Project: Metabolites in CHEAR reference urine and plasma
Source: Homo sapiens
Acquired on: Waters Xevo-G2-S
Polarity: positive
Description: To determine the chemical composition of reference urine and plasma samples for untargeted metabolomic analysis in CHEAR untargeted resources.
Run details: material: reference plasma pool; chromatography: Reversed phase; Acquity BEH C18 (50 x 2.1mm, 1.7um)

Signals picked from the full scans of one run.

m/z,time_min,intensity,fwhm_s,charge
324.013,0.57,3.1e2,5,-
279.956,0.57,2.8e2,9,-
160.408,0.57,2.6e2,9,-
397.976,0.57,2.4e2,6,-
200.021,0.57,1.6e2,10,-
276.976,0.58,3.3e2,9,-
155.969,0.58,1.9e2,11,-
469.867,0.58,1.3e2,8,-
160.204,0.58,9.7e1,18,-
333.013,0.58,8.2e1,7,-
225.963,0.60,1.7e2,9,-
145.043,0.60,1.5e2,11,-
117.053,0.60,1.4e2,21,-
237.018,0.62,3.5e2,6,-
279.947,0.62,2.7e2,18,-
145.076,0.62,2.2e2,14,-
399.972,0.62,1.7e2,8,-
554.914,0.62,1.3e2,7,-
326.031,0.62,1.2e2,12,-
137.994,0.62,8.4e1,12,-
391.944,0.64,3.4e2,7,-
553.924,0.64,1.9e2,11,-
325.033,0.64,1.7e2,13,-
288.927,0.64,1.6e2,13,-
159.000,0.64,1.4e2,8,-
281.945,0.64,1.2e2,10,-
283.963,0.64,7.4e1,7,-
118.085,0.66,2.8e2,9,-
397.952,0.66,2.6e2,11,-
435.039,0.66,1.7e2,7,-
328.009,0.66,1.7e2,5,-
289.948,0.66,1.5e2,14,-
208.979,0.66,1.3e2,9,-
554.935,0.66,9.7e1,13,-
555.882,0.66,8.9e1,11,-
118.090,0.67,2.6e2,8,-
556.901,0.67,2.6e2,11,-
333.017,0.67,2.2e2,8,-
555.898,0.67,1.9e2,7,-
187.033,0.67,1.6e2,16,-
145.049,0.69,2.5e2,9,-
282.944,0.69,2.3e2,9,-
287.970,0.69,2.1e2,6,-
276.168,0.69,1.6e2,9,-
145.062,0.69,1.4e2,10,-
194.119,0.69,1.3e2,9,-
580.915,0.69,7.3e1,10,-
288.934,0.71,3.1e2,11,-
285.944,0.71,2.1e2,14,-
469.908,0.71,1.7e2,8,-
397.938,0.71,1.2e2,9,-
146.059,0.71,1.1e2,17,-
162.092,0.71,1.0e2,5,-
140.005,0.72,2.3e2,33,-
399.958,0.72,1.9e2,11,-
556.927,0.72,1.7e2,10,-
224.958,0.72,1.5e2,10,-
206.984,0.72,1.3e2,8,-
319.976,0.72,1.3e2,13,-
274.969,0.72,1.2e2,8,-
396.972,0.72,1.1e2,9,-
555.931,0.72,1.1e2,12,-
555.902,0.74,3.2e2,11,-
331.018,0.74,1.4e2,20,-
302.987,0.74,1.3e2,9,-
277.176,0.74,1.2e2,9,-
221.050,0.74,1.1e2,6,-
222.041,0.74,8.2e1,7,-
435.032,0.76,3.5e2,8,-
469.886,0.76,2.9e2,6,-
222.012,0.76,2.6e2,8,-
208.968,0.76,2.3e2,9,-
555.871,0.76,1.6e2,11,-
323.991,0.76,1.4e2,13,-
236.145,0.76,9.3e1,12,-
555.894,0.78,2.8e2,11,-
286.967,0.78,2.7e2,7,-
285.960,0.78,2.7e2,7,-
279.957,0.78,2.3e2,5,-
391.990,0.78,2.2e2,10,-
288.965,0.78,2.0e2,12,-
397.984,0.78,1.5e2,23,-
97.052,0.78,1.4e2,12,-
280.103,0.78,1.2e2,10,-
243.006,0.78,1.1e2,11,-
273.952,0.79,3.6e2,7,-
384.958,0.79,2.6e2,8,-
564.905,0.79,1.6e2,10,-
112.123,0.79,1.5e2,8,-
335.961,0.79,1.3e2,10,-
130.070,0.79,9.4e1,14,-
97.077,0.79,9.3e1,7,-
187.039,0.81,2.3e2,7,-
78.035,0.81,1.5e2,9,-
408.967,0.83,3.3e2,4,-
385.977,0.83,2.9e2,17,-
329.036,0.83,2.0e2,20,-
135.066,0.83,1.6e2,15,-
187.028,0.83,1.5e2,9,-
225.955,0.83,1.4e2,11,-
551.929,0.83,1.4e2,13,-
326.009,0.83,1.3e2,14,-
333.013,0.83,1.2e2,5,-
388.219,0.83,1.2e2,14,-
223.031,0.83,1.2e2,7,-
436.017,0.83,1.1e2,11,-
223.018,0.84,3.1e2,14,-
287.966,0.84,3.1e2,9,-
329.005,0.84,2.9e2,9,-
387.204,0.84,2.3e2,9,-
115.025,0.84,1.4e2,7,-
160.137,0.84,1.1e2,7,-
410.955,0.84,9.9e1,7,-
189.047,0.84,8.8e1,10,-
142.063,0.86,3.7e2,19,-
384.968,0.86,3.7e2,9,-
286.962,0.86,2.7e2,5,-
555.911,0.86,1.9e2,6,-
137.983,0.86,1.2e2,16,-
390.954,0.88,2.7e2,5,-
279.954,0.88,2.4e2,6,-
436.039,0.88,1.3e2,9,-
398.982,0.88,1.2e2,5,-
312.977,0.88,1.1e2,10,-
282.956,0.88,1.1e2,14,-
112.062,0.88,1.1e2,14,-
393.963,0.89,2.3e2,18,-
140.003,0.91,3.0e2,18,-
280.950,0.93,3.7e2,7,-
390.972,0.93,3.6e2,10,-
397.960,0.93,2.9e2,6,-
139.998,0.93,2.3e2,12,-
135.058,0.93,1.6e2,6,-
137.990,0.93,1.5e2,5,-
399.971,0.93,1.0e2,9,-
145.073,0.94,2.6e2,5,-
285.950,0.94,1.9e2,12,-
195.125,0.94,1.0e2,8,-
117.060,0.97,2.5e2,7,-
155.983,0.97,2.2e2,8,-
395.972,0.97,1.4e2,8,-
285.938,0.97,1.0e2,6,-
200.038,0.97,9.3e1,6,-
332.009,0.97,8.8e1,6,-
162.096,0.98,3.7e2,10,-
113.023,0.98,3.0e2,5,-
279.081,1.02,3.0e2,18,-
89.038,1.02,2.8e2,9,-
200.024,1.02,1.6e2,11,-
283.957,1.02,1.3e2,7,-
160.381,1.02,1.3e2,5,-
158.996,1.02,1.2e2,8,-
279.114,1.03,2.7e2,4,-
118.083,1.03,2.6e2,11,-
158.080,1.03,1.3e2,13,-
280.094,1.03,1.1e2,8,-
159.006,1.03,9.0e1,8,-
255.964,1.03,7.2e1,12,-
252.068,1.05,1.7e2,3,-
233.979,1.05,1.5e2,5,-
219.017,1.05,8.5e1,6,-
221.010,1.07,3.2e2,6,-
239.063,1.08,1.3e2,7,-
96.041,1.10,9.2e1,8,-
162.092,1.12,3.3e2,10,-
145.050,1.12,2.7e2,10,-
118.092,1.12,2.4e2,7,-
161.266,1.12,7.4e1,8,-
145.068,1.14,3.2e2,7,-
145.078,1.14,2.6e2,6,-
160.577,1.14,1.4e2,6,-
160.127,1.15,1.7e2,17,-
130.064,1.15,1.4e2,8,-
197.002,1.15,1.3e2,9,-
219.021,1.17,1.4e2,9,-
139.998,1.19,2.6e2,5,-
135.067,1.19,1.9e2,9,-
155.974,1.20,3.6e2,13,-
145.063,1.20,2.0e2,5,-
239.073,1.20,1.6e2,16,-
221.033,1.20,1.0e2,8,-
252.077,1.20,9.9e1,13,-
145.087,1.20,6.5e1,8,-
255.966,1.22,9.4e1,6,-
143.362,1.22,8.9e1,7,-
233.990,1.24,1.7e2,7,-
160.131,1.25,2.7e2,5,-
143.117,1.25,9.3e1,6,-
117.062,1.28,3.7e2,7,-
144.227,1.28,1.6e2,8,-
186.043,1.28,8.6e1,6,-
134.207,1.29,2.0e2,11,-
194.125,1.29,1.7e2,4,-
221.039,1.31,8.9e1,7,-
158.997,1.33,1.0e2,11,-
276.032,1.33,9.9e1,10,-
214.976,1.34,1.9e2,14,-
145.059,1.34,1.7e2,8,-
239.064,1.34,1.6e2,9,-
160.153,1.34,7.4e1,21,-
279.092,1.36,3.8e2,7,1
160.137,1.36,1.6e2,8,-
146.063,1.38,1.6e2,8,-
160.147,1.38,1.5e2,11,-
117.047,1.38,1.5e2,14,-
379.066,1.38,6.8e1,8,-
159.007,1.38,6.8e1,8,-
158.066,1.39,3.8e2,7,-
135.073,1.39,1.2e2,11,-
143.103,1.39,1.1e2,9,-
134.211,1.41,3.1e2,11,-
221.028,1.41,2.8e2,10,-
143.186,1.41,2.0e2,9,-
155.981,1.41,1.7e2,8,-
114.031,1.41,1.5e2,7,-
171.152,1.43,8.0e1,10,-
186.044,1.43,6.0e1,9,-
139.999,1.44,1.2e2,7,-
157.074,1.46,3.2e2,5,-
145.084,1.46,1.3e2,16,-
160.123,1.48,3.4e2,10,-
200.031,1.48,1.0e2,5,-
160.045,1.50,2.2e2,13,-
115.041,1.50,1.6e2,7,-
107.050,1.50,9.5e1,7,-
97.076,1.51,9.8e1,27,-
161.153,1.51,9.5e1,8,-
172.979,1.51,8.3e1,9,-
160.151,1.53,1.8e2,3,-
157.090,1.53,1.3e2,12,-
162.080,1.55,2.1e2,11,-
114.031,1.55,1.7e2,11,-
157.078,1.56,3.6e2,11,-
134.206,1.56,3.5e2,8,-
155.977,1.56,2.8e2,14,-
161.038,1.56,1.8e2,7,-
146.055,1.56,1.8e2,6,-
112.018,1.56,1.3e2,14,-
155.965,1.58,1.2e2,12,-
184.083,1.58,6.0e1,9,-
160.055,1.60,3.0e2,32,-
194.124,1.60,1.9e2,11,-
117.069,1.60,1.4e2,13,-
279.098,1.62,3.6e2,14,-
161.027,1.62,2.9e2,7,-
236.157,1.62,8.8e1,12,-
142.203,1.65,2.4e2,7,-
103.042,1.65,1.1e2,7,-
160.121,1.67,1.8e2,4,-
322.138,1.67,9.2e1,6,-
214.974,1.67,8.3e1,11,-
118.095,1.69,2.2e2,8,-
118.064,1.69,1.2e2,9,-
159.996,1.69,8.8e1,8,-
186.041,1.70,1.4e2,10,-
86.012,1.70,9.4e1,10,-
140.006,1.72,2.9e2,17,-
112.022,1.72,2.8e2,9,-
161.063,1.72,2.2e2,7,-
160.130,1.74,3.4e2,11,-
114.036,1.74,1.8e2,11,-
115.045,1.74,1.6e2,19,-
215.001,1.75,2.0e2,6,-
160.138,1.75,1.7e2,13,-
107.050,1.75,1.7e2,14,-
159.960,1.75,8.4e1,11,-
116.185,1.77,2.3e2,6,-
142.202,1.77,2.0e2,9,-
157.023,1.77,1.8e2,10,-
194.120,1.77,1.6e2,17,-
157.072,1.79,2.9e2,11,-
279.096,1.80,2.9e2,14,-
375.094,1.80,2.5e2,8,-
194.111,1.80,1.9e2,9,-
157.975,1.80,1.2e2,7,-
375.073,1.80,1.1e2,8,-
134.152,1.80,6.3e1,11,-
279.105,1.82,2.7e2,12,-
143.104,1.82,1.9e2,7,-
146.066,1.82,1.4e2,12,-
118.091,1.84,2.9e2,13,-
221.020,1.86,1.6e2,19,-
157.037,1.86,1.6e2,10,-
103.036,1.86,6.0e1,6,-
161.060,1.87,2.0e2,8,-
143.022,1.87,1.0e2,8,-
217.108,1.89,2.2e2,11,-
157.088,1.91,2.1e2,6,-
239.068,1.93,1.9e2,5,-
186.036,1.93,1.3e2,7,-
274.043,1.93,1.3e2,10,-
90.042,1.93,1.2e2,9,-
116.191,1.93,8.7e1,7,-
136.066,1.96,1.4e2,6,-
143.098,1.96,9.9e1,4,-
159.992,1.96,7.1e1,9,-
118.069,2.00,1.2e2,11,-
118.095,2.01,1.6e2,11,-
114.028,2.01,1.4e2,8,-
161.225,2.01,1.3e2,12,-
117.046,2.03,3.6e2,8,-
103.042,2.03,2.6e2,12,-
161.219,2.03,2.6e2,9,-
381.069,2.03,2.1e2,9,-
130.058,2.03,1.8e2,6,-
157.051,2.03,1.5e2,10,-
112.025,2.03,9.0e1,10,-
379.073,2.06,3.0e2,6,-
130.074,2.06,2.0e2,7,-
121.053,2.06,8.0e1,10,-
379.085,2.08,3.4e2,6,-
375.112,2.08,3.2e2,11,-
376.101,2.08,2.8e2,7,-
146.071,2.08,2.6e2,10,-
433.089,2.08,2.5e2,6,-
133.054,2.08,2.3e2,5,-
383.097,2.08,1.4e2,10,-
129.059,2.08,1.4e2,7,-
140.351,2.08,7.9e1,8,-
116.193,2.10,3.2e2,5,-
143.095,2.10,2.9e2,10,-
103.045,2.10,2.2e2,9,-
351.065,2.10,1.3e2,16,-
136.072,2.10,8.8e1,5,-
115.045,2.11,3.5e2,6,-
118.091,2.11,3.1e2,5,-
90.046,2.11,2.1e2,13,-
143.120,2.11,2.0e2,7,-
160.018,2.11,1.5e2,15,-
160.144,2.13,2.1e2,12,-
239.058,2.13,1.8e2,12,-
131.063,2.13,1.5e2,10,-
162.074,2.13,1.1e2,11,-
161.166,2.13,9.6e1,9,-
276.034,2.15,1.5e2,9,-
160.152,2.15,1.4e2,10,-
108.048,2.16,1.1e2,8,-
155.974,2.18,2.6e2,19,-
200.025,2.20,2.5e2,5,-
214.985,2.20,2.3e2,6,-
155.968,2.20,2.0e2,12,-
145.234,2.20,1.3e2,7,-
145.225,2.20,6.7e1,9,-
236.147,2.22,1.8e2,9,-
139.990,2.22,1.7e2,12,-
112.022,2.22,1.7e2,7,-
181.028,2.22,1.4e2,7,-
159.077,2.22,7.9e1,9,-
204.119,2.24,2.9e2,4,-
138.042,2.24,2.7e2,7,-
168.020,2.24,2.0e2,5,-
187.119,2.25,2.3e2,6,-
186.098,2.25,2.0e2,7,-
140.007,2.27,2.2e2,16,-
214.092,2.27,2.0e2,6,-
161.252,2.27,1.6e2,5,-
139.996,2.29,3.2e2,20,-
186.103,2.29,3.0e2,6,-
184.096,2.29,2.4e2,19,-
194.111,2.29,2.3e2,5,-
462.112,2.29,1.5e2,7,-
97.073,2.32,1.3e2,10,-
279.116,2.34,2.2e2,7,-
257.105,2.36,2.0e2,14,-
146.069,2.37,2.0e2,8,-
112.031,2.39,1.6e2,8,-
130.164,2.41,2.3e2,11,-
189.040,2.41,1.8e2,7,-
129.061,2.41,5.2e1,12,-
230.096,2.42,3.5e2,7,-
146.064,2.42,3.1e2,5,-
130.158,2.42,2.7e2,6,-
279.113,2.42,2.1e2,8,-
162.114,2.42,1.2e2,6,-
231.127,2.44,2.9e2,6,-
270.136,2.44,2.6e2,7,-
280.102,2.46,2.0e2,6,-
130.061,2.46,9.4e1,10,-
236.148,2.47,1.9e2,7,-
149.058,2.47,1.6e2,8,-
337.102,2.47,1.3e2,7,-
194.111,2.49,2.7e2,11,-
225.115,2.49,1.9e2,8,-
171.152,2.51,1.4e2,10,-
199.008,2.51,1.3e2,10,-
146.058,2.53,2.7e2,23,-
117.055,2.58,3.5e2,7,-
97.077,2.58,1.6e2,9,-
239.078,2.58,9.9e1,13,-
254.073,2.60,3.6e2,7,-
221.014,2.60,3.1e2,12,-
224.125,2.60,2.3e2,33,-
146.054,2.60,1.8e2,11,-
145.084,2.60,1.4e2,4,-
155.975,2.61,2.0e2,7,-
140.012,2.61,1.4e2,11,-
184.055,2.61,9.3e1,9,-
112.019,2.63,1.5e2,5,-
257.098,2.65,1.6e2,12,-
158.999,2.65,1.1e2,9,-
